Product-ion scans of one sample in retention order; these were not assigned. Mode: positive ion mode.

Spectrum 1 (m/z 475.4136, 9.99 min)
mz = 107.0501 | intensity = 999,
mz = 108.0532 | intensity = 44,
mz = 121.0639 | intensity = 63,
mz = 149.0616 | intensity = 375,
mz = 150.0615 | intensity = 50,
mz = 163.1119 | intensity = 325,
mz = 205.1243 | intensity = 70

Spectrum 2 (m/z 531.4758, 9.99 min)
mz = 107.0501 | intensity = 999,
mz = 121.0667 | intensity = 76,
mz = 149.0607 | intensity = 468,
mz = 150.0638 | intensity = 60,
mz = 163.1120 | intensity = 239,
mz = 164.1180 | intensity = 46,
mz = 167.0692 | intensity = 72,
mz = 205.1201 | intensity = 87,
mz = 219.1747 | intensity = 66,
mz = 515.4496 | intensity = 73,
mz = 516.4470 | intensity = 43

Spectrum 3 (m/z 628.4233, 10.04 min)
mz = 313.0759 | intensity = 88,
mz = 336.1251 | intensity = 88,
mz = 355.2829 | intensity = 154,
mz = 529.3146 | intensity = 102,
mz = 530.3181 | intensity = 151,
mz = 571.3615 | intensity = 84,
mz = 572.3746 | intensity = 440,
mz = 573.3724 | intensity = 156,
mz = 574.3682 | intensity = 136,
mz = 585.3840 | intensity = 119,
mz = 587.3912 | intensity = 115,
mz = 588.3978 | intensity = 150,
mz = 625.5384 | intensity = 999,
mz = 626.5494 | intensity = 466

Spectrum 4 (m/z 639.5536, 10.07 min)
mz = 125.0852 | intensity = 15,
mz = 139.1505 | intensity = 17,
mz = 181.0531 | intensity = 16,
mz = 279.1498 | intensity = 14,
mz = 283.2648 | intensity = 21,
mz = 297.1364 | intensity = 15,
mz = 382.9965 | intensity = 15,
mz = 413.2665 | intensity = 15,
mz = 636.4312 | intensity = 16,
mz = 639.5538 | intensity = 999

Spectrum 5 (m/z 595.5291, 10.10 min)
mz = 123.0456 | intensity = 26,
mz = 261.0854 | intensity = 32,
mz = 273.0595 | intensity = 25,
mz = 299.0581 | intensity = 26,
mz = 310.3059 | intensity = 162,
mz = 311.2912 | intensity = 28,
mz = 327.3300 | intensity = 62,
mz = 341.2784 | intensity = 32,
mz = 427.2850 | intensity = 29,
mz = 432.7349 | intensity = 27,
mz = 595.5230 | intensity = 999

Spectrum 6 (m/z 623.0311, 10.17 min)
mz = 289.9429 | intensity = 81,
mz = 331.9525 | intensity = 147,
mz = 351.9604 | intensity = 74,
mz = 353.9545 | intensity = 84,
mz = 393.9716 | intensity = 236,
mz = 413.9751 | intensity = 192,
mz = 415.9718 | intensity = 169,
mz = 455.9880 | intensity = 228,
mz = 475.9937 | intensity = 262,
mz = 477.9885 | intensity = 351,
mz = 540.0068 | intensity = 999,
mz = 541.0088 | intensity = 132,
mz = 558.0154 | intensity = 416,
mz = 623.0319 | intensity = 942

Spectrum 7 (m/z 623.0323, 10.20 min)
mz = 289.9442 | intensity = 69,
mz = 331.9509 | intensity = 127,
mz = 351.9588 | intensity = 92,
mz = 393.9707 | intensity = 232,
mz = 413.9768 | intensity = 167,
mz = 415.9740 | intensity = 123,
mz = 455.9880 | intensity = 214,
mz = 457.9848 | intensity = 72,
mz = 475.9945 | intensity = 252,
mz = 477.9894 | intensity = 397,
mz = 540.0070 | intensity = 929,
mz = 541.0081 | intensity = 106,
mz = 558.0159 | intensity = 336,
mz = 623.0322 | intensity = 999

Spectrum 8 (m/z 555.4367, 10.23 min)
mz = 107.9680 | intensity = 72,
mz = 223.0585 | intensity = 63,
mz = 251.0954 | intensity = 55,
mz = 299.0609 | intensity = 63,
mz = 299.1514 | intensity = 75,
mz = 552.4955 | intensity = 238,
mz = 553.5016 | intensity = 131,
mz = 555.4400 | intensity = 999

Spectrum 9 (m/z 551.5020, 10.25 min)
mz = 265.0004 | intensity = 22,
mz = 278.1808 | intensity = 19,
mz = 282.2810 | intensity = 30,
mz = 296.2970 | intensity = 56,
mz = 313.3200 | intensity = 20,
mz = 352.1379 | intensity = 19,
mz = 551.4998 | intensity = 999

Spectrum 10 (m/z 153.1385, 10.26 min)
mz = 96.0807 | intensity = 110,
mz = 110.0724 | intensity = 54,
mz = 153.1374 | intensity = 999

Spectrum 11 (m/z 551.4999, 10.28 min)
mz = 123.0406 | intensity = 13,
mz = 133.9743 | intensity = 18,
mz = 158.9872 | intensity = 14,
mz = 178.9698 | intensity = 15,
mz = 191.0304 | intensity = 15,
mz = 254.1008 | intensity = 13,
mz = 265.1034 | intensity = 14,
mz = 282.2714 | intensity = 14,
mz = 298.3492 | intensity = 17,
mz = 369.2981 | intensity = 29,
mz = 380.2524 | intensity = 13,
mz = 494.0013 | intensity = 14,
mz = 551.4990 | intensity = 999

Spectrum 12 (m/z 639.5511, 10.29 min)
mz = 197.0754 | intensity = 64,
mz = 204.9882 | intensity = 47,
mz = 295.0009 | intensity = 45,
mz = 355.2853 | intensity = 107,
mz = 355.3435 | intensity = 54,
mz = 417.3660 | intensity = 53,
mz = 637.4553 | intensity = 50,
mz = 637.5326 | intensity = 47,
mz = 639.5496 | intensity = 999

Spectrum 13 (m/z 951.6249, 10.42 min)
mz = 265.8757 | intensity = 18,
mz = 317.1528 | intensity = 71,
mz = 318.1537 | intensity = 49,
mz = 371.1060 | intensity = 18,
mz = 373.2148 | intensity = 26,
mz = 374.2182 | intensity = 59,
mz = 375.2245 | intensity = 34,
mz = 429.2789 | intensity = 62,
mz = 430.2811 | intensity = 42,
mz = 739.8436 | intensity = 19,
mz = 753.0154 | intensity = 18,
mz = 951.6281 | intensity = 999

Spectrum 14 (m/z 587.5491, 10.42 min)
mz = 146.9106 | intensity = 61,
mz = 161.0216 | intensity = 58,
mz = 193.0815 | intensity = 77,
mz = 203.0648 | intensity = 58,
mz = 253.0313 | intensity = 55,
mz = 276.9209 | intensity = 62,
mz = 361.3073 | intensity = 55,
mz = 585.5290 | intensity = 209,
mz = 587.5432 | intensity = 999

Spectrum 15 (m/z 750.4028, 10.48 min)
mz = 709.3818 | intensity = 999,
mz = 710.3810 | intensity = 446,
mz = 711.3810 | intensity = 469,
mz = 712.3771 | intensity = 129

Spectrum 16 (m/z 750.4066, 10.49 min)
mz = 709.3832 | intensity = 999,
mz = 710.3862 | intensity = 400,
mz = 711.3799 | intensity = 527,
mz = 712.3811 | intensity = 154

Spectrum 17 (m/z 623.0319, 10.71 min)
mz = 287.9469 | intensity = 82,
mz = 331.9526 | intensity = 87,
mz = 351.9611 | intensity = 98,
mz = 393.9707 | intensity = 249,
mz = 395.9666 | intensity = 87,
mz = 413.9763 | intensity = 161,
mz = 415.9731 | intensity = 185,
mz = 455.9895 | intensity = 237,
mz = 475.9935 | intensity = 273,
mz = 477.9919 | intensity = 404,
mz = 540.0056 | intensity = 999,
mz = 541.0042 | intensity = 87,
mz = 558.0133 | intensity = 305,
mz = 623.0318 | intensity = 958

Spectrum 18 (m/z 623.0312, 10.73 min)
mz = 331.9537 | intensity = 126,
mz = 351.9601 | intensity = 93,
mz = 391.9713 | intensity = 83,
mz = 393.9719 | intensity = 207,
mz = 413.9792 | intensity = 219,
mz = 415.9743 | intensity = 193,
mz = 455.9857 | intensity = 182,
mz = 457.9866 | intensity = 80,
mz = 475.9958 | intensity = 352,
mz = 477.9898 | intensity = 564,
mz = 540.0064 | intensity = 999,
mz = 541.0116 | intensity = 124,
mz = 558.0151 | intensity = 373,
mz = 623.0319 | intensity = 947

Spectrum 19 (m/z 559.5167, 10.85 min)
mz = 133.9802 | intensity = 79,
mz = 136.0028 | intensity = 48,
mz = 224.9862 | intensity = 47,
mz = 234.0783 | intensity = 50,
mz = 305.0959 | intensity = 47,
mz = 557.4349 | intensity = 98,
mz = 559.5154 | intensity = 999

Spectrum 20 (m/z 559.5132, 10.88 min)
mz = 158.9630 | intensity = 60,
mz = 184.0621 | intensity = 43,
mz = 557.4152 | intensity = 52,
mz = 559.5178 | intensity = 999

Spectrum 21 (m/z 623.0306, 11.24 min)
mz = 331.9560 | intensity = 157,
mz = 351.9577 | intensity = 84,
mz = 393.9700 | intensity = 206,
mz = 395.9739 | intensity = 68,
mz = 413.9753 | intensity = 156,
mz = 415.9674 | intensity = 108,
mz = 455.9932 | intensity = 134,
mz = 457.9809 | intensity = 69,
mz = 475.9928 | intensity = 221,
mz = 477.9909 | intensity = 391,
mz = 540.0060 | intensity = 999,
mz = 541.0037 | intensity = 108,
mz = 558.0125 | intensity = 334,
mz = 623.0372 | intensity = 898

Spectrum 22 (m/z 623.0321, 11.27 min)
mz = 289.9414 | intensity = 114,
mz = 351.9599 | intensity = 162,
mz = 352.9466 | intensity = 147,
mz = 393.9676 | intensity = 266,
mz = 413.9729 | intensity = 141,
mz = 415.9707 | intensity = 124,
mz = 455.9859 | intensity = 270,
mz = 475.9940 | intensity = 125,
mz = 477.9882 | intensity = 414,
mz = 540.0070 | intensity = 999,
mz = 540.9992 | intensity = 141,
mz = 558.0124 | intensity = 332,
mz = 621.4171 | intensity = 133,
mz = 623.0305 | intensity = 930

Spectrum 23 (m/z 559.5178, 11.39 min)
mz = 121.9548 | intensity = 58,
mz = 156.9965 | intensity = 61,
mz = 274.0432 | intensity = 54,
mz = 374.9919 | intensity = 69,
mz = 445.0401 | intensity = 53,
mz = 559.5181 | intensity = 999

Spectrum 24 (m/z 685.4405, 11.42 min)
mz = 217.0708 | intensity = 48,
mz = 603.0214 | intensity = 56,
mz = 683.4400 | intensity = 99,
mz = 685.4323 | intensity = 999

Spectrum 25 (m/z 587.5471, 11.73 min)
mz = 133.9736 | intensity = 49,
mz = 218.9207 | intensity = 45,
mz = 291.2328 | intensity = 65,
mz = 587.5493 | intensity = 999

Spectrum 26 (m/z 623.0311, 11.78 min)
mz = 331.9535 | intensity = 142,
mz = 351.9562 | intensity = 87,
mz = 393.9707 | intensity = 211,
mz = 395.9743 | intensity = 83,
mz = 413.9691 | intensity = 188,
mz = 415.9771 | intensity = 162,
mz = 455.9846 | intensity = 194,
mz = 475.9940 | intensity = 207,
mz = 477.9899 | intensity = 357,
mz = 540.0066 | intensity = 999,
mz = 541.0039 | intensity = 107,
mz = 558.0184 | intensity = 227,
mz = 621.4203 | intensity = 135,
mz = 623.0302 | intensity = 793

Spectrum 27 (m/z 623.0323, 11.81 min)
mz = 168.0005 | intensity = 100,
mz = 267.9399 | intensity = 83,
mz = 331.9559 | intensity = 161,
mz = 393.9740 | intensity = 203,
mz = 413.9793 | intensity = 182,
mz = 415.9717 | intensity = 135,
mz = 455.9897 | intensity = 301,
mz = 475.9889 | intensity = 270,
mz = 477.9895 | intensity = 379,
mz = 540.0060 | intensity = 999,
mz = 541.0062 | intensity = 106,
mz = 558.0214 | intensity = 171,
mz = 621.4130 | intensity = 181,
mz = 623.0280 | intensity = 859

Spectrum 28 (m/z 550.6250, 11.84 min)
mz = 132.9880 | intensity = 46,
mz = 133.9740 | intensity = 56,
mz = 137.0560 | intensity = 44,
mz = 246.0793 | intensity = 44,
mz = 298.3495 | intensity = 158,
mz = 336.9670 | intensity = 45,
mz = 468.9785 | intensity = 51,
mz = 550.6298 | intensity = 999

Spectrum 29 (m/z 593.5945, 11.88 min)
mz = 164.0462 | intensity = 45,
mz = 202.9909 | intensity = 40,
mz = 203.0251 | intensity = 52,
mz = 287.0313 | intensity = 43,
mz = 309.3242 | intensity = 268,
mz = 310.3091 | intensity = 999,
mz = 311.3101 | intensity = 135,
mz = 327.3366 | intensity = 153,
mz = 481.0614 | intensity = 41,
mz = 591.1937 | intensity = 41

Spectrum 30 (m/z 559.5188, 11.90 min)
mz = 172.9846 | intensity = 42,
mz = 211.0007 | intensity = 45,
mz = 230.9957 | intensity = 52,
mz = 241.0582 | intensity = 51,
mz = 363.2110 | intensity = 45,
mz = 559.5151 | intensity = 999

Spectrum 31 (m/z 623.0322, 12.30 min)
mz = 289.9441 | intensity = 58,
mz = 331.9557 | intensity = 74,
mz = 351.9595 | intensity = 84,
mz = 393.9696 | intensity = 273,
mz = 413.9758 | intensity = 130,
mz = 415.9733 | intensity = 128,
mz = 455.9871 | intensity = 176,
mz = 457.9821 | intensity = 74,
mz = 475.9906 | intensity = 164,
mz = 477.9879 | intensity = 395,
mz = 540.0062 | intensity = 974,
mz = 541.0084 | intensity = 95,
mz = 558.0164 | intensity = 333,
mz = 623.0319 | intensity = 999

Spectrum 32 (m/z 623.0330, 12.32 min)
mz = 289.9445 | intensity = 70,
mz = 331.9539 | intensity = 106,
mz = 351.9610 | intensity = 71,
mz = 393.9715 | intensity = 243,
mz = 413.9778 | intensity = 158,
mz = 415.9726 | intensity = 113,
mz = 455.9879 | intensity = 197,
mz = 457.9822 | intensity = 66,
mz = 475.9953 | intensity = 214,
mz = 477.9899 | intensity = 394,
mz = 540.0061 | intensity = 942,
mz = 541.0092 | intensity = 102,
mz = 558.0162 | intensity = 335,
mz = 623.0325 | intensity = 999

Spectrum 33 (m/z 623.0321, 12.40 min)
mz = 289.9443 | intensity = 73,
mz = 331.9548 | intensity = 100,
mz = 351.9588 | intensity = 71,
mz = 393.9697 | intensity = 202,
mz = 413.9763 | intensity = 129,
mz = 415.9734 | intensity = 131,
mz = 455.9876 | intensity = 165,
mz = 457.9821 | intensity = 54,
mz = 475.9959 | intensity = 194,
mz = 477.9887 | intensity = 375,
mz = 540.0059 | intensity = 914,
mz = 541.0069 | intensity = 107,
mz = 558.0166 | intensity = 309,
mz = 623.0309 | intensity = 999

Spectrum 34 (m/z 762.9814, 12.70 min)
mz = 540.0035 | intensity = 288,
mz = 602.0236 | intensity = 577,
mz = 622.0264 | intensity = 183,
mz = 675.9675 | intensity = 231,
mz = 677.9678 | intensity = 944,
mz = 693.9767 | intensity = 175,
mz = 695.9774 | intensity = 907,
mz = 696.9706 | intensity = 166,
mz = 705.9807 | intensity = 244,
mz = 721.9525 | intensity = 999,
mz = 722.9640 | intensity = 187,
mz = 737.9675 | intensity = 162,
mz = 739.9614 | intensity = 949,
mz = 740.9631 | intensity = 162

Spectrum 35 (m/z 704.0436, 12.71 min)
mz = 266.9080 | intensity = 64,
mz = 282.8812 | intensity = 44,
mz = 380.9005 | intensity = 43,
mz = 505.6651 | intensity = 40,
mz = 559.6927 | intensity = 43,
mz = 582.0160 | intensity = 43,
mz = 602.0272 | intensity = 133,
mz = 614.8038 | intensity = 42,
mz = 622.0399 | intensity = 132,
mz = 644.0123 | intensity = 999,
mz = 645.0229 | intensity = 124

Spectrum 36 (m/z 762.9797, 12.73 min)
mz = 477.9826 | intensity = 144,
mz = 540.0110 | intensity = 330,
mz = 582.0068 | intensity = 149,
mz = 602.0234 | intensity = 590,
mz = 622.0294 | intensity = 384,
mz = 677.9594 | intensity = 676,
mz = 678.9625 | intensity = 176,
mz = 693.9604 | intensity = 184,
mz = 695.9722 | intensity = 999,
mz = 696.9731 | intensity = 142,
mz = 705.9669 | intensity = 142,
mz = 711.9657 | intensity = 149,
mz = 721.9532 | intensity = 292,
mz = 739.9662 | intensity = 690

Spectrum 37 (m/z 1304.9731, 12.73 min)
mz = 622.0261 | intensity = 211,
mz = 681.9987 | intensity = 46,
mz = 683.9536 | intensity = 117,
mz = 685.9563 | intensity = 64,
mz = 701.9598 | intensity = 999,
mz = 702.9684 | intensity = 93,
mz = 703.9620 | intensity = 499,
mz = 704.9787 | intensity = 55,
mz = 705.9796 | intensity = 65,
mz = 711.9441 | intensity = 81,
mz = 724.9880 | intensity = 48,
mz = 726.9940 | intensity = 49,
mz = 886.0003 | intensity = 57,
mz = 1304.9907 | intensity = 189

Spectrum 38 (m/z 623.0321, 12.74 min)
mz = 289.9435 | intensity = 67,
mz = 331.9539 | intensity = 111,
mz = 351.9592 | intensity = 92,
mz = 393.9702 | intensity = 213,
mz = 413.9772 | intensity = 133,
mz = 415.9724 | intensity = 123,
mz = 455.9865 | intensity = 201,
mz = 457.9839 | intensity = 58,
mz = 475.9927 | intensity = 213,
mz = 477.9887 | intensity = 388,
mz = 540.0048 | intensity = 999,
mz = 541.0076 | intensity = 124,
mz = 558.0168 | intensity = 333,
mz = 623.0316 | intensity = 988

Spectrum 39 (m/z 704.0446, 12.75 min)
mz = 437.7109 | intensity = 44,
mz = 441.7426 | intensity = 42,
mz = 466.8575 | intensity = 51,
mz = 471.2776 | intensity = 40,
mz = 489.3820 | intensity = 44,
mz = 498.7033 | intensity = 44,
mz = 524.7886 | intensity = 42,
mz = 540.0096 | intensity = 46,
mz = 602.0219 | intensity = 274,
mz = 603.0371 | intensity = 47,
mz = 622.0388 | intensity = 180,
mz = 644.0109 | intensity = 999,
mz = 645.0135 | intensity = 151

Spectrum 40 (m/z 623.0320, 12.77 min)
mz = 289.9436 | intensity = 60,
mz = 331.9537 | intensity = 109,
mz = 351.9605 | intensity = 79,
mz = 393.9703 | intensity = 209,
mz = 413.9771 | intensity = 134,
mz = 415.9737 | intensity = 124,
mz = 455.9868 | intensity = 183,
mz = 457.9838 | intensity = 62,
mz = 475.9949 | intensity = 223,
mz = 477.9895 | intensity = 368,
mz = 540.0064 | intensity = 998,
mz = 541.0089 | intensity = 114,
mz = 558.0181 | intensity = 279,
mz = 623.0323 | intensity = 999

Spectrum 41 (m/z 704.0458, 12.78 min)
mz = 230.9339 | intensity = 50,
mz = 232.9290 | intensity = 47,
mz = 582.0197 | intensity = 55,
mz = 602.0189 | intensity = 212,
mz = 622.0334 | intensity = 146,
mz = 644.0135 | intensity = 999,
mz = 645.0092 | intensity = 155

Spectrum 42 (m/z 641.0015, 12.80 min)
mz = 312.9491 | intensity = 58,
mz = 457.9860 | intensity = 75,
mz = 477.9957 | intensity = 62,
mz = 489.8028 | intensity = 75,
mz = 493.2428 | intensity = 61,
mz = 495.1428 | intensity = 58,
mz = 521.6603 | intensity = 71,
mz = 523.3454 | intensity = 58,
mz = 562.2894 | intensity = 69,
mz = 600.2884 | intensity = 66,
mz = 602.0220 | intensity = 999,
mz = 603.0210 | intensity = 75,
mz = 622.0358 | intensity = 257,
mz = 640.9935 | intensity = 178

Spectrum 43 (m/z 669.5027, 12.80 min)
mz = 540.0007 | intensity = 73,
mz = 541.0119 | intensity = 41,
mz = 602.0207 | intensity = 210,
mz = 622.0305 | intensity = 999,
mz = 623.0332 | intensity = 112

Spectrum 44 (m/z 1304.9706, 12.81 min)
mz = 174.8996 | intensity = 51,
mz = 622.0391 | intensity = 276,
mz = 623.0349 | intensity = 157,
mz = 683.9534 | intensity = 128,
mz = 685.9489 | intensity = 73,
mz = 701.9577 | intensity = 999,
mz = 702.9696 | intensity = 204,
mz = 703.9600 | intensity = 469,
mz = 705.9846 | intensity = 51,
mz = 711.9598 | intensity = 94,
mz = 1304.9893 | intensity = 175

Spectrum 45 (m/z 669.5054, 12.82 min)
mz = 540.0072 | intensity = 100,
mz = 582.0092 | intensity = 57,
mz = 602.0262 | intensity = 266,
mz = 603.0173 | intensity = 45,
mz = 622.0295 | intensity = 999,
mz = 623.0329 | intensity = 209,
mz = 641.0002 | intensity = 53

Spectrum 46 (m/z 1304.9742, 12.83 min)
mz = 611.3055 | intensity = 55,
mz = 622.0286 | intensity = 515,
mz = 683.9647 | intensity = 199,
mz = 684.9640 | intensity = 79,
mz = 685.9553 | intensity = 48,
mz = 701.9617 | intensity = 999,
mz = 702.9567 | intensity = 114,
mz = 703.9567 | intensity = 342,
mz = 704.9620 | intensity = 84,
mz = 705.9798 | intensity = 41,
mz = 711.9462 | intensity = 51,
mz = 756.8848 | intensity = 41,
mz = 1133.0466 | intensity = 43,
mz = 1304.9647 | intensity = 189

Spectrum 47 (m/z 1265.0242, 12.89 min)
mz = 622.0225 | intensity = 108,
mz = 644.0116 | intensity = 999,
mz = 645.0165 | intensity = 146

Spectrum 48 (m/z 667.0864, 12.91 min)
mz = 540.0023 | intensity = 155,
mz = 602.0244 | intensity = 146,
mz = 622.0325 | intensity = 999,
mz = 623.0276 | intensity = 139

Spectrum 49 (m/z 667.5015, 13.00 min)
mz = 477.9894 | intensity = 41,
mz = 540.0152 | intensity = 142,
mz = 558.0125 | intensity = 68,
mz = 602.0227 | intensity = 78,
mz = 622.0314 | intensity = 999,
mz = 623.0297 | intensity = 185

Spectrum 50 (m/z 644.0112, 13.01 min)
mz = 164.9124 | intensity = 58,
mz = 251.3117 | intensity = 56,
mz = 289.9193 | intensity = 60,
mz = 476.9709 | intensity = 59,
mz = 518.0100 | intensity = 98,
mz = 519.9998 | intensity = 65,
mz = 539.9977 | intensity = 63,
mz = 562.0155 | intensity = 76,
mz = 582.0404 | intensity = 53,
mz = 602.0225 | intensity = 607,
mz = 603.0151 | intensity = 102,
mz = 622.0235 | intensity = 74,
mz = 637.9771 | intensity = 58,
mz = 644.0118 | intensity = 999

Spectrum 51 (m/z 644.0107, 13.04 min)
mz = 309.9522 | intensity = 65,
mz = 393.9688 | intensity = 44,
mz = 455.9850 | intensity = 49,
mz = 477.9875 | intensity = 82,
mz = 481.9825 | intensity = 40,
mz = 484.6748 | intensity = 40,
mz = 515.9086 | intensity = 43,
mz = 518.0116 | intensity = 47,
mz = 582.0209 | intensity = 87,
mz = 602.0235 | intensity = 363,
mz = 603.0176 | intensity = 53,
mz = 604.1238 | intensity = 47,
mz = 622.0258 | intensity = 50,
mz = 644.0113 | intensity = 999

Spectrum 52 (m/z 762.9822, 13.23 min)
mz = 477.9846 | intensity = 124,
mz = 540.0075 | intensity = 295,
mz = 602.0236 | intensity = 659,
mz = 622.0322 | intensity = 160,
mz = 675.9578 | intensity = 109,
mz = 677.9656 | intensity = 684,
mz = 678.9603 | intensity = 115,
mz = 695.9725 | intensity = 999,
mz = 696.9779 | intensity = 256,
mz = 720.9572 | intensity = 113,
mz = 721.9516 | intensity = 527,
mz = 722.9487 | intensity = 113,
mz = 723.9878 | intensity = 124,
mz = 739.9670 | intensity = 732

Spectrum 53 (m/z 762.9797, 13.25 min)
mz = 377.9803 | intensity = 103,
mz = 477.9907 | intensity = 98,
mz = 540.0096 | intensity = 228,
mz = 602.0234 | intensity = 731,
mz = 622.0217 | intensity = 174,
mz = 675.9587 | intensity = 165,
mz = 677.9647 | intensity = 570,
mz = 678.9536 | intensity = 145,
mz = 695.9731 | intensity = 999,
mz = 696.9794 | intensity = 139,
mz = 719.9550 | intensity = 92,
mz = 721.9463 | intensity = 588,
mz = 739.9620 | intensity = 414,
mz = 740.9592 | intensity = 144

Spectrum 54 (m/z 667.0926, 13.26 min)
mz = 477.9903 | intensity = 57,
mz = 540.0081 | intensity = 141,
mz = 602.0245 | intensity = 88,
mz = 622.0291 | intensity = 999,
mz = 623.0331 | intensity = 152

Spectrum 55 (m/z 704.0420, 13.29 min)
mz = 560.6328 | intensity = 40,
mz = 602.0276 | intensity = 228,
mz = 622.0327 | intensity = 44,
mz = 644.0110 | intensity = 999,
mz = 645.0098 | intensity = 123,
mz = 646.0046 | intensity = 41

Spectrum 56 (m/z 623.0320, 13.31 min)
mz = 289.9427 | intensity = 65,
mz = 331.9535 | intensity = 107,
mz = 351.9600 | intensity = 84,
mz = 393.9697 | intensity = 209,
mz = 413.9768 | intensity = 131,
mz = 415.9727 | intensity = 128,
mz = 455.9870 | intensity = 175,
mz = 457.9833 | intensity = 60,
mz = 475.9926 | intensity = 229,
mz = 477.9889 | intensity = 381,
mz = 540.0059 | intensity = 923,
mz = 541.0071 | intensity = 104,
mz = 558.0167 | intensity = 322,
mz = 623.0320 | intensity = 999

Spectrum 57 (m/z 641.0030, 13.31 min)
mz = 442.6681 | intensity = 67,
mz = 477.9825 | intensity = 79,
mz = 534.2438 | intensity = 75,
mz = 540.0095 | intensity = 69,
mz = 582.0045 | intensity = 78,
mz = 602.0192 | intensity = 999,
mz = 603.0284 | intensity = 324,
mz = 640.9969 | intensity = 182

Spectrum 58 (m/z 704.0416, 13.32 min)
mz = 299.0580 | intensity = 47,
mz = 582.0152 | intensity = 52,
mz = 602.0212 | intensity = 214,
mz = 622.0268 | intensity = 122,
mz = 644.0086 | intensity = 999,
mz = 645.0221 | intensity = 114,
mz = 685.9651 | intensity = 52

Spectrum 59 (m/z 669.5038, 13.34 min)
mz = 477.9890 | intensity = 45,
mz = 540.0035 | intensity = 65,
mz = 602.0278 | intensity = 135,
mz = 603.0204 | intensity = 40,
mz = 622.0289 | intensity = 999,
mz = 623.0308 | intensity = 297,
mz = 624.0298 | intensity = 52,
mz = 628.9890 | intensity = 55

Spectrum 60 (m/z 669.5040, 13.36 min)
mz = 540.0115 | intensity = 91,
mz = 602.0289 | intensity = 203,
mz = 622.0314 | intensity = 999,
mz = 623.0321 | intensity = 154,
mz = 624.0391 | intensity = 42,
mz = 641.0117 | intensity = 79,
mz = 648.9889 | intensity = 68

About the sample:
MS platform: maXis
Method: positive ESI, C18, maXis qTOF
Run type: standard
Material: taurodeoxycholic acid standard
Study: BileAcid - AnimalExtracts 88 positive
